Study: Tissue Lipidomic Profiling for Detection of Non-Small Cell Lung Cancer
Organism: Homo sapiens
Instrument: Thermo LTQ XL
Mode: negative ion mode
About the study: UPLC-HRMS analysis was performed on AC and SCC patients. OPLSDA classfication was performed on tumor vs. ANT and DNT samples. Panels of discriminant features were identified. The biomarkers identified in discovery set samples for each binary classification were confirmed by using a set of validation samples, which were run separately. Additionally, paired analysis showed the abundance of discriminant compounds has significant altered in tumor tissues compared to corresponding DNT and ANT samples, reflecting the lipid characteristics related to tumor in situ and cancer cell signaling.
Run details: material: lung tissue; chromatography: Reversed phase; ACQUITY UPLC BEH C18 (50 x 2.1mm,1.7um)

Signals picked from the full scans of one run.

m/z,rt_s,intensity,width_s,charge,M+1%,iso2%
204.9879,528,5.4e4,9,-,-,-
841.6445,529,1.2e5,12,1,60,-
739.5454,529,9.7e4,5,-,-,-
686.5720,529,9.4e4,17,-,-,-
712.5268,530,2.5e5,18,-,-,-
132.0187,530,9.6e4,62,-,-,-
173.9931,530,8.9e4,17,-,-,-
218.0097,530,7.2e4,13,-,-,-
673.4795,530,7.1e4,18,-,-,-
169.9982,530,7.1e4,60,-,-,-
868.6030,530,6.7e4,20,-,-,-
281.2478,530,4.9e4,23,-,-,-
701.5099,531,1.3e5,22,-,-,-
742.4691,531,1.0e5,22,-,-,-
704.5582,531,7.1e4,22,-,-,-
573.4839,531,6.6e4,43,-,-,-
789.4846,533,8.8e4,20,-,-,-
171.0186,533,7.7e4,100,-,-,-
750.6139,533,7.7e4,8,-,-,-
846.5464,533,6.0e4,27,-,-,-
775.4548,533,5.1e4,7,-,-,-
185.6358,533,4.8e4,16,-,-,-
176.9928,534,9.4e4,100,-,-,-
823.5465,534,7.1e4,27,-,-,-
856.5353,534,5.9e4,16,-,-,-
187.0248,534,5.1e4,10,-,-,-
194.6411,534,3.0e4,12,-,-,-
188.0089,535,1.3e5,80,-,-,-
912.5969,535,9.6e4,9,-,-,-
147.0014,535,8.3e4,36,-,-,-
170.0094,535,6.8e4,59,-,-,-
231.9989,535,6.4e4,24,-,-,-
824.5462,535,6.4e4,8,-,-,-
150.0011,535,5.4e4,13,-,-,-
129.0177,535,4.9e4,38,-,-,-
297.2426,535,3.2e4,12,-,-,-
816.5667,536,3.0e5,54,-,-,-
899.6008,536,1.1e5,20,-,-,-
847.6533,536,5.9e4,25,-,-,-
730.5722,536,5.3e4,10,-,-,-
869.6101,536,5.0e4,7,-,-,-
759.5175,536,4.3e4,36,-,-,-
152.9925,537,1.9e5,90,-,-,-
713.5314,537,1.1e5,18,-,-,-
793.6079,537,7.5e4,17,-,-,-
818.5316,537,4.8e4,13,-,-,-
775.5890,538,1.5e5,27,-,-,-
183.0298,538,1.1e5,112,-,-,-
106.0030,538,1.1e5,77,-,-,-
249.9773,538,8.3e4,13,-,-,-
930.6582,538,8.0e4,15,-,-,-
746.5494,538,7.0e4,15,-,-,-
727.5462,538,5.1e4,16,-,-,-
162.9811,538,4.7e4,29,-,-,-
821.5987,538,4.4e4,9,-,-,-
115.0384,538,4.2e4,31,-,-,-
171.0297,538,4.1e4,14,-,-,-
187.9405,539,2.7e5,24,-,-,-
874.6730,539,1.2e5,25,-,-,-
847.5485,539,7.1e4,9,-,-,-
163.0135,539,4.7e4,45,-,-,-
163.0386,539,3.7e4,12,-,-,-
784.9560,539,3.7e4,9,-,-,-
117.0179,539,3.7e4,10,-,-,-
191.1064,539,3.6e4,14,-,-,-
182.0175,541,5.7e4,13,-,-,-
122.0060,541,3.4e4,6,-,-,-
125.0228,541,3.4e4,29,-,-,-
207.9988,542,1.2e5,56,-,-,-
327.2534,542,6.5e4,7,-,-,-
776.4789,542,6.2e4,13,-,-,-
873.5811,542,5.1e4,6,-,-,-
232.9305,542,4.6e4,19,-,-,-
931.6635,542,4.2e4,14,-,-,-
898.5811,542,3.7e4,22,-,-,-
176.9608,542,3.7e4,24,-,-,-
116.9269,542,3.4e4,24,-,-,-
866.6266,543,3.9e5,21,1,53,18
814.5955,543,2.3e5,40,-,-,-
701.5102,543,7.8e4,20,-,-,-
875.6755,543,4.7e4,8,-,-,-
165.0395,543,4.4e4,34,-,-,-
109.0390,543,2.8e4,9,-,-,-
873.6685,544,2.1e5,29,-,-,-
161.0090,544,1.2e5,55,-,-,-
222.0145,544,9.9e4,100,-,-,-
129.0541,544,6.0e4,22,-,-,-
233.1537,544,5.6e4,27,-,-,-
149.0228,544,4.9e4,7,-,-,-
813.5849,544,4.1e4,13,-,-,-
568.5299,544,4.0e4,17,-,-,-
180.0040,544,3.8e4,20,-,-,-
163.0247,544,3.3e4,27,-,-,-
157.0855,544,2.7e4,15,-,-,-
158.0346,545,4.7e4,34,-,-,-
186.9965,545,3.5e4,12,-,-,-
815.5988,546,1.4e5,19,-,-,-
238.8908,546,6.8e4,42,-,-,-
755.5671,548,5.4e4,32,-,-,-
223.0274,548,4.8e4,17,-,-,-
